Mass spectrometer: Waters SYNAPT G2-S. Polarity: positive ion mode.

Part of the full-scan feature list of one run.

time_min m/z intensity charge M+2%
5.42 473.3534 6.2e2 - -
5.42 523.2994 6.0e2 - -
5.42 665.4156 5.9e2 - -
5.42 847.7022 5.3e2 - -
5.42 775.6048 5.3e2 - -
5.42 567.3260 4.7e2 - -
5.42 752.2440 4.5e2 - -
5.42 685.4334 4.5e2 - -
5.42 340.3918 3.8e2 - -
5.42 733.5382 3.7e2 - -
5.42 678.4733 3.3e2 - -
5.42 776.6305 3.2e2 - -
5.42 811.6197 3.0e2 - -
5.42 266.1922 2.9e2 - -
5.50 497.2372 1.2e3 - -
5.50 429.2346 1.1e3 - -
5.50 702.4146 1.0e3 - -
5.50 365.2757 6.9e2 - -
5.50 503.3311 5.8e2 - -
5.50 761.5993 5.4e2 - -
5.50 466.3480 5.3e2 - -
5.50 401.2665 5.1e2 - -
5.50 753.4717 4.4e2 - -
5.50 748.5398 4.2e2 - -
5.50 517.3478 4.0e2 - -
5.50 669.6163 3.7e2 - -
5.50 796.7349 3.7e2 - -
5.50 759.5497 3.5e2 - -
5.56 787.6076 1.2e3 1 -
5.56 371.3261 6.8e2 - -
5.56 603.5232 6.7e2 - -
5.56 104.1076 5.4e2 - -
5.56 762.5625 4.7e2 - -
5.56 732.5416 4.5e2 - -
5.56 399.3562 4.3e2 - -
5.56 773.6001 4.3e2 - -
5.56 393.3049 3.6e2 - -
5.56 415.2791 3.4e2 - -
5.56 824.7691 2.8e2 - -
5.64 830.6772 8.0e2 - -
5.64 693.4471 6.5e2 - -
5.64 520.3327 5.7e2 - -
5.64 747.5508 5.4e2 - -
5.64 665.4513 4.6e2 - -
5.64 819.6623 4.0e2 - -
5.64 282.0505 4.0e2 - -
5.64 832.6654 3.9e2 - -
5.64 790.5960 3.6e2 - -
5.70 815.6601 7.7e2 - -
5.70 453.2013 7.0e2 - -
5.70 259.2820 6.6e2 - -
5.70 487.5108 6.6e2 - -
5.70 607.3841 5.3e2 - -
5.70 410.1846 4.9e2 - -
5.70 696.6427 4.9e2 - -
5.70 166.1335 4.7e2 - -
5.70 830.6544 4.6e2 - -
5.70 509.3543 4.4e2 - -
5.70 706.4937 4.1e2 - -
5.70 325.2107 3.8e2 - -
5.70 838.6018 3.5e2 - -
5.70 787.5786 3.4e2 - -
5.78 832.6870 9.1e2 - -
5.78 814.6439 6.8e2 - -
5.78 527.2445 6.4e2 - -
5.78 353.2194 6.3e2 - -
5.78 129.1027 4.7e2 - -
5.78 561.3723 3.7e2 - -
5.78 523.5984 3.2e2 - -
5.78 284.2939 3.0e2 - -
5.84 343.2952 8.8e2 - -
5.84 241.2714 5.5e2 - -
5.84 437.2342 5.2e2 - -
5.84 774.5786 4.0e2 - -
5.84 746.5480 3.9e2 - -
5.84 848.7633 3.2e2 - -
5.89 331.2085 1.0e3 - -
5.89 250.1906 1.0e3 - -
5.89 836.2446 9.3e2 - -
5.89 533.3415 6.0e2 - -
5.89 776.5728 6.0e2 - -
5.89 802.6290 5.6e2 - -
5.89 621.3983 5.5e2 - -
5.89 374.3378 4.6e2 - -
5.89 786.6095 4.5e2 - -
5.89 313.3203 4.0e2 - -
5.97 270.2176 1.2e3 - -
5.97 818.6612 8.6e2 - -
5.97 813.6011 7.2e2 - -
5.97 775.6200 6.2e2 - -
5.97 734.5358 6.0e2 - -
5.97 351.1408 6.0e2 - -
5.97 240.9849 5.9e2 - -
5.97 438.3162 5.6e2 - -
5.97 717.5138 5.4e2 - -
5.97 277.1906 5.3e2 - -
5.97 814.6242 5.1e2 - -
5.97 459.2817 4.3e2 - -
5.97 799.6154 3.5e2 - -
5.97 454.2121 3.5e2 - -
6.03 439.1941 7.6e2 - -
6.03 311.2438 6.8e2 - -
6.03 170.1294 6.8e2 - -
6.03 731.1383 6.7e2 - -
6.03 369.4265 4.5e2 - -
6.03 720.5237 4.5e2 - -
6.03 411.2796 3.8e2 - -
6.03 262.9812 3.6e2 - -
6.03 184.1690 3.4e2 - -
6.03 264.1936 2.8e2 - -
6.11 731.5320 6.4e2 - -
6.11 111.0920 6.3e2 - -
6.11 371.2233 5.7e2 - -
6.11 748.5461 5.6e2 - -
6.11 239.1471 5.3e2 - -
6.11 467.2451 4.3e2 - -
6.11 398.4101 3.9e2 - -
6.11 547.3639 3.9e2 - -
6.11 367.1560 3.3e2 - -
6.17 395.1661 8.5e2 - -
6.17 761.5871 4.8e2 - -
6.17 472.3540 4.0e2 - -
6.17 838.6139 3.5e2 - -
6.17 388.2515 3.2e2 - -
6.25 497.2328 1.0e3 - -
6.25 836.2218 6.4e2 - -
6.25 828.6494 6.1e2 - -
6.25 310.2190 5.4e2 - -
6.25 379.1354 5.0e2 - -
6.25 824.7620 3.3e2 - -
6.25 457.3001 3.0e2 - -
6.31 751.5636 1.2e3 - -
6.31 801.6343 9.5e2 - -
6.31 839.6239 7.9e2 - -
6.31 789.6334 7.7e2 - -
6.31 786.5937 7.6e2 - -
6.31 745.5426 6.8e2 - -
6.31 515.5288 6.3e2 - -
6.31 779.1348 4.5e2 - -
6.31 649.4194 4.5e2 - -
6.31 567.3251 2.9e2 - -
6.37 841.6516 9.3e2 - -
6.37 283.0613 7.0e2 - -
6.37 383.2495 6.8e2 - -
6.37 835.5948 6.2e2 - -
6.37 615.4032 4.8e2 - -
6.37 571.2704 4.5e2 - -
6.37 175.1448 4.5e2 - -
6.37 335.1677 4.2e2 - -
6.37 511.2104 4.2e2 - -
6.37 401.2661 4.1e2 - -
6.45 176.1279 1.2e3 - -
6.45 331.2042 7.6e2 - -
6.45 790.6295 7.0e2 - -
6.45 787.6223 6.6e2 - -
6.45 188.1284 6.3e2 - -
6.45 621.3905 5.3e2 - -
6.45 640.5828 5.0e2 - -
6.45 341.3529 4.7e2 - -
6.51 266.1962 5.6e2 - -
6.51 652.4091 5.3e2 - -
6.51 374.3402 4.7e2 - -
6.51 705.4994 4.1e2 - -
6.51 731.1457 3.4e2 - -
6.59 817.6752 6.4e2 - -
6.59 476.3044 4.8e2 - -
6.59 242.2832 4.4e2 - -
6.59 104.9925 4.1e2 - -
6.59 673.3426 3.9e2 - -
6.59 805.6536 3.8e2 - -
6.59 385.2523 3.7e2 - -
6.59 669.6193 3.7e2 - -
6.59 195.1557 3.3e2 - -
6.65 752.2326 9.8e2 - -
6.65 723.5131 6.7e2 - -
6.65 837.6084 6.7e2 - -
6.65 296.2969 6.7e2 - -
6.65 759.5532 5.8e2 - -
6.65 335.1077 5.5e2 - -
6.65 459.2764 5.1e2 - -
6.65 181.0336 4.8e2 - -
6.65 845.6646 3.9e2 - -
6.65 836.5856 3.7e2 - -
6.65 605.4028 3.7e2 - -
6.65 816.6278 3.5e2 - -
6.65 591.3831 3.3e2 - -
6.65 605.3863 3.1e2 - -
6.73 439.1908 7.5e2 - -
6.73 701.3960 6.6e2 - -
6.73 786.6044 5.2e2 - -
6.73 177.0610 5.0e2 - -
6.73 103.9557 4.1e2 - -
6.73 733.5611 3.8e2 - -
6.73 811.6193 3.2e2 - -
6.79 520.3280 5.8e2 - -
6.79 467.1874 5.4e2 - -
6.79 101.0087 5.3e2 - -
6.79 761.5683 4.9e2 - -
6.84 179.0352 8.8e2 - -
6.84 813.6192 7.6e2 - -
